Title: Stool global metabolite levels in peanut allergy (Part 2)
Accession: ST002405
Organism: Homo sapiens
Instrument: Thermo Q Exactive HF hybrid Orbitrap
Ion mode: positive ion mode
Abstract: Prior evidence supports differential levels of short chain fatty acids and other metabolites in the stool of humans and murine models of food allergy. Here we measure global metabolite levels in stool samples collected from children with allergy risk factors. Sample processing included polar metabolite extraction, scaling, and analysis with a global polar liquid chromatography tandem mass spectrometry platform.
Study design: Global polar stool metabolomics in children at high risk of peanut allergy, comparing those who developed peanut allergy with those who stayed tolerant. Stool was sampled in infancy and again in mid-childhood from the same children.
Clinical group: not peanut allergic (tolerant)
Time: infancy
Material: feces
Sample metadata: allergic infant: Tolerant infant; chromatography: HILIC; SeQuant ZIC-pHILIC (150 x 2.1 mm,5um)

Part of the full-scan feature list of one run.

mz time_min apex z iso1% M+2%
100.296 4.25 2.8e5 - - -
571.282 4.28 6.4e5 - - -
100.112 4.28 5.1e5 - - -
100.315 4.28 4.0e5 - - -
557.275 4.28 3.9e5 - - -
637.348 4.28 3.4e5 - - -
213.123 4.28 2.9e5 - - -
191.053 4.28 2.7e5 - - -
273.180 4.28 1.7e5 - - -
98.060 4.28 1.6e5 - - -
122.058 4.28 1.3e5 - - -
658.328 4.31 4.7e5 - - -
159.113 4.31 3.8e5 - - -
132.102 4.31 3.2e5 - - -
168.114 4.31 2.8e5 - - -
218.158 4.31 1.9e5 - - -
164.093 4.31 1.8e5 - - -
203.139 4.33 7.1e5 - - -
523.250 4.33 4.5e5 - - -
552.324 4.33 3.0e5 - - -
259.164 4.33 2.5e5 - - -
151.097 4.33 2.4e5 - - -
264.143 4.33 1.9e5 - - -
273.144 4.37 1.9e5 - - -
116.071 4.37 1.8e5 - - -
134.081 4.37 1.6e5 - - -
100.095 4.39 7.7e5 - - -
326.197 4.39 2.7e5 - - -
196.064 4.39 2.2e5 - - -
318.172 4.39 2.1e5 - - -
247.110 4.39 2.1e5 - - -
230.150 4.39 1.5e5 - - -
359.229 4.39 1.4e5 - - -
286.165 4.43 6.0e5 1 16 -
181.097 4.43 3.6e5 - - -
653.373 4.43 2.8e5 - - -
183.113 4.43 1.9e5 - - -
188.129 4.43 1.7e5 - - -
206.085 4.45 4.4e5 - - -
86.061 4.45 4.0e5 - - -
118.087 4.45 3.3e5 - - -
88.076 4.45 2.9e5 - - -
159.113 4.47 8.2e5 - - -
556.301 4.47 6.3e5 - - -
286.164 4.47 5.8e5 - - -
152.128 4.47 3.8e5 - - -
104.071 4.47 2.9e5 - - -
188.139 4.47 2.8e5 - - -
330.204 4.47 1.7e5 - - -
186.077 4.47 1.6e5 - - -
300.182 4.47 1.4e5 - - -
307.166 4.47 1.4e5 - - -
266.123 4.47 1.3e5 - - -
358.206 4.47 1.3e5 - - -
248.112 4.47 1.3e5 - - -
140.034 4.50 8.4e5 - - -
239.103 4.50 6.5e5 - - -
442.318 4.50 3.4e5 - - -
318.175 4.50 1.6e5 2 60 -
150.059 4.50 1.5e5 - - -
169.097 4.50 1.5e5 - - -
551.321 4.53 7.5e5 - - -
132.102 4.53 1.9e5 - - -
180.066 4.53 1.8e5 - - -
271.059 4.53 1.6e5 - - -
762.439 4.53 1.5e5 - - -
83.061 4.56 8.9e5 - - -
570.278 4.56 8.4e5 - - -
300.344 4.56 4.5e5 - - -
288.192 4.56 3.0e5 - - -
230.159 4.56 2.3e5 - - -
214.108 4.56 2.0e5 - - -
239.140 4.56 1.8e5 - - -
300.337 4.56 1.8e5 - - -
174.059 4.56 1.5e5 - - -
869.451 4.56 1.5e5 - - -
316.176 4.56 1.4e5 - - -
236.096 4.56 1.3e5 - - -
216.123 4.56 1.3e5 - - -
110.071 4.59 3.1e5 - - -
182.081 4.59 2.4e5 - - -
211.133 4.59 1.9e5 - - -
261.144 4.59 1.7e5 - - -
253.154 4.59 1.4e5 - - -
144.982 4.61 7.9e5 - - -
523.245 4.61 4.9e5 - - -
235.181 4.61 4.7e5 - - -
127.051 4.61 4.6e5 - - -
231.135 4.61 2.9e5 - - -
557.279 4.61 2.9e5 1 47 -
193.073 4.61 2.1e5 - - -
271.060 4.61 2.1e5 - - -
275.161 4.61 1.8e5 - - -
206.085 4.61 1.7e5 - - -
266.120 4.61 1.6e5 - - -
321.146 4.63 3.8e5 - - -
127.051 4.63 3.1e5 - - -
607.312 4.63 1.5e5 - - -
204.069 4.63 1.4e5 - - -
144.066 4.66 3.5e5 - - -
259.165 4.66 3.2e5 - - -
146.980 4.66 2.6e5 - - -
274.177 4.66 2.4e5 - - -
236.183 4.66 1.8e5 - - -
238.126 4.66 1.7e5 - - -
425.241 4.66 1.6e5 - - -
232.119 4.66 1.4e5 - - -
514.302 4.66 1.3e5 - - -
589.311 4.66 1.3e5 - - -
545.283 4.66 1.3e5 - - -
201.160 4.69 6.7e5 1 20 -
339.201 4.69 4.7e5 - - -
243.097 4.69 4.7e5 - - -
769.406 4.69 4.0e5 1 29 -
366.204 4.69 3.0e5 1 39 -
275.159 4.69 2.7e5 - - -
325.174 4.69 2.5e5 - - -
171.149 4.69 2.3e5 - - -
236.187 4.69 2.1e5 - - -
271.061 4.69 2.1e5 - - -
114.055 4.69 1.6e5 - - -
447.294 4.69 1.6e5 - - -
223.108 4.69 1.5e5 - - -
240.134 4.69 1.4e5 - - -
170.081 4.71 5.5e5 - - -
339.204 4.71 5.0e5 - - -
366.201 4.71 3.6e5 1 33 -
250.128 4.71 2.3e5 - - -
281.149 4.71 2.3e5 - - -
230.158 4.71 2.2e5 - - -
235.162 4.71 2.0e5 - - -
511.287 4.71 1.8e5 - - -
354.284 4.71 1.7e5 - - -
164.071 4.71 1.7e5 - - -
267.134 4.71 1.5e5 - - -
222.079 4.73 5.4e5 - - -
298.174 4.73 3.1e5 - - -
234.135 4.73 3.1e5 - - -
234.267 4.73 2.6e5 - - -
90.056 4.73 2.4e5 - - -
261.145 4.73 2.3e5 - - -
229.144 4.73 2.1e5 - - -
155.082 4.73 1.3e5 - - -
768.403 4.76 6.9e5 - - -
242.150 4.76 6.1e5 - - -
110.071 4.76 5.2e5 - - -
257.100 4.76 4.0e5 - - -
235.249 4.76 3.2e5 - - -
536.301 4.76 2.9e5 - - -
144.066 4.76 2.6e5 - - -
234.331 4.76 2.1e5 - - -
238.107 4.76 2.1e5 - - -
235.911 4.76 1.8e5 - - -
86.097 4.76 1.8e5 - - -
81.045 4.76 1.7e5 - - -
557.305 4.76 1.6e5 - - -
304.211 4.76 1.5e5 - - -
324.162 4.76 1.4e5 - - -
445.278 4.76 1.4e5 - - -
733.332 4.79 6.5e5 1 28 -
176.092 4.79 4.4e5 - - -
213.123 4.79 4.1e5 - - -
351.165 4.79 2.9e5 - - -
147.113 4.79 2.6e5 - - -
70.065 4.79 2.0e5 - - -
443.317 4.79 1.7e5 - - -
359.230 4.79 1.7e5 - - -
127.087 4.79 1.4e5 - - -
314.180 4.79 1.4e5 - - -
247.108 4.81 7.1e5 1 16 9
234.264 4.81 4.8e5 - - -
235.979 4.81 4.4e5 - - -
513.298 4.81 3.7e5 - - -
82.053 4.81 3.3e5 - - -
70.066 4.81 3.0e5 - - -
319.207 4.81 2.9e5 - - -
300.191 4.81 1.7e5 - - -
506.281 4.81 1.7e5 - - -
408.225 4.81 1.5e5 - - -
102.092 4.81 1.3e5 - - -
321.143 4.84 4.3e5 1 27 -
234.988 4.84 2.8e5 - - -
200.092 4.84 2.7e5 - - -
95.061 4.84 2.3e5 - - -
211.133 4.84 2.0e5 - - -
223.108 4.84 1.8e5 - - -
573.317 4.84 1.8e5 - - -
82.052 4.84 1.5e5 - - -
445.282 4.84 1.3e5 - - -
223.083 4.84 1.3e5 - - -
227.115 4.86 3.8e5 - - -
226.180 4.86 3.7e5 - - -
226.059 4.86 3.0e5 - - -
235.975 4.86 2.7e5 - - -
235.251 4.86 2.2e5 - - -
447.297 4.86 1.8e5 - - -
299.083 4.86 1.6e5 - - -
460.228 4.88 6.0e5 1 38 6
246.181 4.88 4.8e5 - - -
110.071 4.88 4.1e5 - - -
